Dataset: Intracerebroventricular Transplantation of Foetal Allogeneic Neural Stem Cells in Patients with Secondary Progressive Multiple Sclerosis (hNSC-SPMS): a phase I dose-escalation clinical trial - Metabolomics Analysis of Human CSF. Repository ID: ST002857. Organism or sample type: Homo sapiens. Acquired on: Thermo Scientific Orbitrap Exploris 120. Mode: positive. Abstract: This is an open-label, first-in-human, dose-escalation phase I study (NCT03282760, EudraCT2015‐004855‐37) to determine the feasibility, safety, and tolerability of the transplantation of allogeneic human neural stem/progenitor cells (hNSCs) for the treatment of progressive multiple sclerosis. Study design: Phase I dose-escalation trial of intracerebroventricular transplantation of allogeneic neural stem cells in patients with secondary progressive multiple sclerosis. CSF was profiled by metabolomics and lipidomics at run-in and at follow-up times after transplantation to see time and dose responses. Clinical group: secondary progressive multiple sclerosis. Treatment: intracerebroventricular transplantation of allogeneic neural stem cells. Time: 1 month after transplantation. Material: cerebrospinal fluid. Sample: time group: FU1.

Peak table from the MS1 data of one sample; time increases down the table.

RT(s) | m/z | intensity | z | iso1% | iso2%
109 | 835.8559 | 4.8e5 | - | - | -
109 | 891.5808 | 4.7e5 | - | - | -
109 | 836.9194 | 2.2e5 | - | - | -
109 | 641.0704 | 1.9e5 | - | - | -
109 | 678.4280 | 1.8e5 | - | - | -
109 | 954.8344 | 1.6e5 | - | - | -
109 | 567.0245 | 1.5e5 | - | - | -
109 | 604.0473 | 1.5e5 | - | - | -
109 | 835.0449 | 1.4e5 | - | - | -
109 | 627.8964 | 1.3e5 | - | - | -
109 | 572.3628 | 1.2e5 | - | - | -
109 | 956.4072 | 1.2e5 | - | - | -
109 | 683.4310 | 1.2e5 | - | - | -
109 | 461.2943 | 1.2e5 | - | - | -
109 | 530.0016 | 1.1e5 | - | - | -
109 | 957.3351 | 1.1e5 | - | - | -
109 | 789.1611 | 1.1e5 | - | - | -
109 | 835.1729 | 9.2e4 | 3 | 107 | -
109 | 816.4826 | 8.0e4 | - | - | -
110 | 289.1621 | 6.6e5 | - | - | -
110 | 257.1625 | 2.8e5 | - | - | -
110 | 170.4693 | 8.1e4 | - | - | -
110 | 197.1285 | 9.8e5 | - | - | -
110 | 114.0915 | 5.2e5 | - | - | -
110 | 328.2331 | 4.4e5 | - | - | -
110 | 303.1414 | 3.4e5 | - | - | -
110 | 253.1409 | 1.2e5 | - | - | -
110 | 737.9564 | 8.7e4 | - | - | -
110 | 202.0475 | 9.9e5 | - | - | -
110 | 377.2147 | 7.3e5 | - | - | -
110 | 331.2843 | 6.5e5 | - | - | -
110 | 215.1253 | 5.5e5 | - | - | -
110 | 421.2411 | 5.0e5 | - | - | -
110 | 145.0496 | 4.0e5 | - | - | -
110 | 211.1304 | 3.9e5 | - | - | -
110 | 186.9562 | 3.9e5 | - | - | -
110 | 95.0606 | 3.9e5 | - | - | -
110 | 313.2738 | 3.5e5 | - | - | -
110 | 347.1677 | 3.0e5 | - | - | -
110 | 199.9879 | 2.6e5 | - | - | -
